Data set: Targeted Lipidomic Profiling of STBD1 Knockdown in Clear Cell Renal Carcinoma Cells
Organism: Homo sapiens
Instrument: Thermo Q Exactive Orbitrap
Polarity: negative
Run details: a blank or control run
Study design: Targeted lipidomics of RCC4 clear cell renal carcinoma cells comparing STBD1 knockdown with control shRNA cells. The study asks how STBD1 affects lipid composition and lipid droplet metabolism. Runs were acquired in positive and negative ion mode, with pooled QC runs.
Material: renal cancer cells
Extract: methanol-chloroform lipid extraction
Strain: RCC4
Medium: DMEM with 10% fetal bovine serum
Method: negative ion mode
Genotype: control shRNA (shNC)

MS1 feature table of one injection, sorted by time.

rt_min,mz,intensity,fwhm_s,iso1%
0.04,368.8429,3.0e4,9,-
0.04,226.8469,2.5e4,7,-
0.04,216.8177,2.4e4,15,-
0.04,446.7679,5.0e4,7,-
0.04,232.8583,4.9e4,9,-
0.04,205.9184,2.9e4,8,-
0.04,327.8546,2.4e4,10,-
0.04,446.0956,2.2e4,15,-
0.04,238.9731,1.9e4,13,-
0.07,342.8441,9.0e4,8,-
0.07,314.8175,5.6e4,11,-
0.07,309.8563,4.2e4,13,-
0.07,228.9442,3.8e4,13,-
0.07,212.8838,2.7e4,13,-
0.07,241.1807,2.1e4,10,-
0.07,269.8196,1.8e4,10,-
0.09,369.8424,5.6e4,12,-
0.09,222.9131,4.6e4,9,-
0.09,243.8371,4.0e4,7,-
0.09,251.9822,2.7e4,6,-
0.09,204.9230,2.2e4,12,-
0.09,689.6961,2.0e4,9,-
0.15,315.8044,4.0e4,8,-
0.15,489.8239,3.6e4,10,-
0.15,223.9115,2.6e4,8,-
0.15,241.8391,2.4e4,10,-
0.15,347.8167,2.3e4,8,-
0.15,210.8836,2.2e4,8,-
0.15,424.8183,2.0e4,14,-
0.15,560.7590,1.9e4,8,-
0.15,210.9491,1.7e4,15,-
0.15,688.7528,1.5e4,8,-
0.15,525.7712,1.3e4,14,-
0.18,233.8080,3.9e4,14,-
0.18,243.8991,3.4e4,13,-
0.18,602.7919,2.8e4,6,-
0.18,388.8739,2.4e4,17,-
0.18,622.7622,2.4e4,13,-
0.18,542.8221,2.4e4,11,-
0.18,476.8305,1.8e4,10,-
0.18,226.9091,1.8e4,16,-
0.18,520.7776,1.4e4,8,-
0.18,245.8947,1.2e4,6,-
0.20,394.8908,9.3e4,13,-
0.20,443.8309,4.9e4,13,-
0.20,231.8102,2.8e4,8,-
0.20,608.8095,2.3e4,10,-
0.20,456.8618,2.1e4,11,-
0.20,257.2122,1.5e4,10,-
0.20,294.1792,1.5e4,18,-
0.20,505.8013,1.4e4,10,-
0.20,445.8324,1.2e4,10,-
0.23,411.8810,3.2e4,10,-
0.23,204.7911,2.7e4,8,-
0.23,462.8789,2.0e4,8,-
0.23,591.7626,1.9e4,10,-
0.23,488.8290,1.7e4,13,-
0.23,208.7860,1.7e4,6,-
0.23,511.8193,1.5e4,10,-
0.23,524.8491,1.4e4,8,-
0.23,229.1807,1.2e4,10,-
0.23,610.8102,1.1e4,6,-
0.26,206.7887,3.8e4,10,-
0.26,393.8944,1.5e4,8,-
0.26,242.9433,1.4e4,14,-
0.28,219.8452,1.0e5,8,-
0.28,221.8422,5.7e4,8,-
0.28,259.8176,3.2e4,6,-
0.28,233.9145,3.1e4,5,-
0.28,265.8510,2.8e4,6,-
0.28,232.8584,2.7e4,5,-
0.28,267.8481,2.2e4,10,-
0.28,249.7889,1.9e4,13,-
0.28,253.7840,1.5e4,16,-
0.28,255.8221,1.4e4,8,-
0.31,209.8335,7.8e4,8,-
0.31,221.8884,3.8e4,10,-
0.31,251.7868,3.1e4,6,-
0.31,396.8915,1.9e4,13,-
0.34,353.9268,1.0e5,13,-
0.34,218.8247,9.1e4,16,-
0.34,285.8562,6.8e4,16,-
0.34,345.8951,6.7e4,13,-
0.34,235.8271,6.4e4,11,-
0.34,339.8747,5.9e4,11,-
0.34,219.8914,4.6e4,10,-
0.34,248.9865,3.8e4,8,-
0.34,206.8241,3.0e4,19,-
0.34,355.9239,3.0e4,19,-
0.34,241.7578,2.6e4,6,-
0.34,341.8719,2.0e4,16,-
0.36,243.9529,1.1e5,24,-
0.36,287.8532,3.9e4,24,-
0.36,357.8335,2.2e4,21,-
0.36,349.9035,2.0e4,17,-
0.36,221.0817,1.1e4,10,-
0.39,343.8981,8.7e4,24,-
0.39,274.8959,6.4e4,22,-
0.39,477.9325,4.8e4,22,37
0.39,363.9557,4.5e4,24,-
